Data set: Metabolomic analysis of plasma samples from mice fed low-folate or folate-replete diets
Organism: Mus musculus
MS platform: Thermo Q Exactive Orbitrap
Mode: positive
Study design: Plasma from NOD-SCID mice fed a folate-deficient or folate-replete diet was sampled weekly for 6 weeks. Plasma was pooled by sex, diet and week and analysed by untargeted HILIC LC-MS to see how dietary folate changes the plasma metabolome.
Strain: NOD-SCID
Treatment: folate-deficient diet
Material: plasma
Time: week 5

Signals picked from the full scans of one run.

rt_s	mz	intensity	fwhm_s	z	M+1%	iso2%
145	825.619	1.1e5	11	-	-	-
146	103.087	3.6e5	6	-	-	-
146	836.545	2.6e5	58	1	44	-
146	212.081	1.5e5	33	-	-	-
146	969.655	1.3e5	13	-	-	-
146	109.076	1.2e5	6	-	-	-
148	260.185	5.7e5	37	-	-	-
148	224.041	2.6e5	26	-	-	-
148	87.623	1.4e5	13	-	-	-
148	759.639	1.1e5	12	-	-	-
148	792.551	1.0e5	8	-	-	-
148	297.154	9.8e4	6	-	-	-
149	181.026	6.2e5	11	-	-	-
149	197.081	3.0e5	9	-	-	-
149	88.021	1.8e5	30	-	-	-
149	170.100	1.1e5	8	-	-	-
149	324.845	8.9e4	9	-	-	-
149	95.085	7.3e4	11	-	-	-
150	87.063	2.1e5	7	-	-	-
150	130.032	1.2e5	19	-	-	-
150	126.091	9.1e4	13	-	-	-
150	139.095	8.8e4	9	-	-	-
151	134.027	6.7e5	30	-	-	-
151	156.102	1.7e5	41	-	-	-
151	747.572	1.3e5	20	-	-	-
151	189.641	7.3e4	13	-	-	-
152	137.096	1.4e5	57	-	-	-
152	511.359	8.9e4	11	-	-	-
154	217.107	2.7e5	45	-	-	-
154	171.102	1.2e5	17	-	-	-
154	161.096	1.0e5	26	-	-	-
154	136.076	9.9e4	7	-	-	-
154	599.503	9.5e4	19	-	-	-
154	283.175	8.9e4	11	-	-	-
155	198.185	1.7e5	11	-	-	-
155	137.106	9.9e4	9	-	-	-
155	141.091	9.1e4	8	-	-	-
156	346.310	3.5e5	46	-	-	-
156	152.071	1.8e5	28	-	-	-
156	314.180	1.7e5	50	-	-	-
156	156.999	1.4e5	8	-	-	-
156	495.327	1.3e5	11	-	-	-
156	169.086	1.1e5	11	-	-	-
156	602.348	1.1e5	14	-	-	-
156	151.087	1.1e5	21	-	-	-
156	462.146	1.0e5	12	-	-	-
156	112.076	9.6e4	19	-	-	-
156	336.181	8.4e4	24	-	-	-
156	87.734	7.2e4	13	-	-	-
157	76.039	5.2e5	26	-	-	-
157	87.063	1.8e5	13	-	-	-
157	831.570	1.0e5	18	-	-	-
157	74.068	1.0e5	23	-	-	-
157	848.767	9.7e4	29	-	-	-
158	98.071	3.9e5	6	-	-	-
158	791.623	1.0e5	21	-	-	-
158	123.040	9.0e4	7	-	-	-
158	434.334	8.6e4	19	-	-	-
158	865.578	8.1e4	15	-	-	-
160	168.123	5.0e5	17	-	-	-
160	304.300	3.6e5	42	1	28	-
160	212.178	1.7e5	39	-	-	-
160	202.107	1.4e5	31	-	-	-
160	176.071	1.3e5	27	-	-	-
160	249.185	1.2e5	24	-	-	-
160	107.070	1.1e5	25	-	-	-
160	214.180	9.7e4	6	-	-	-
161	251.037	3.2e5	12	-	-	-
161	371.315	1.0e5	17	-	-	-
161	227.139	8.9e4	14	-	-	-
161	208.191	8.5e4	6	-	-	-
162	91.054	3.4e5	31	-	-	-
162	132.102	2.8e5	18	-	-	-
162	181.072	1.7e5	12	-	-	-
162	193.159	1.3e5	56	-	-	-
162	154.044	1.2e5	18	-	-	-
162	797.526	9.3e4	9	-	-	-
162	168.102	8.1e4	14	-	-	-
162	127.112	7.8e4	12	-	-	-
162	97.040	6.1e4	11	-	-	-
163	89.729	1.3e5	11	-	-	-
163	797.586	1.1e5	17	-	-	-
163	401.247	1.0e5	15	-	-	-
163	792.587	9.8e4	19	-	-	-
164	132.044	1.7e5	7	-	-	-
164	284.331	1.4e5	33	-	-	-
164	792.551	7.7e4	8	-	-	-
165	90.066	2.0e5	7	-	-	-
165	127.039	1.6e5	13	-	-	-
165	136.087	1.2e5	54	-	-	-
165	219.174	1.0e5	10	-	-	-
167	181.097	3.4e5	21	-	-	-
167	166.123	9.5e4	66	-	-	-
167	793.555	7.7e4	11	-	-	-
168	160.097	3.5e5	31	-	-	-
168	253.191	1.9e5	27	-	-	-
168	206.139	1.4e5	27	-	-	-
168	243.134	1.1e5	30	-	-	-
168	139.112	9.5e4	15	-	-	-
168	136.100	9.3e4	8	-	-	-
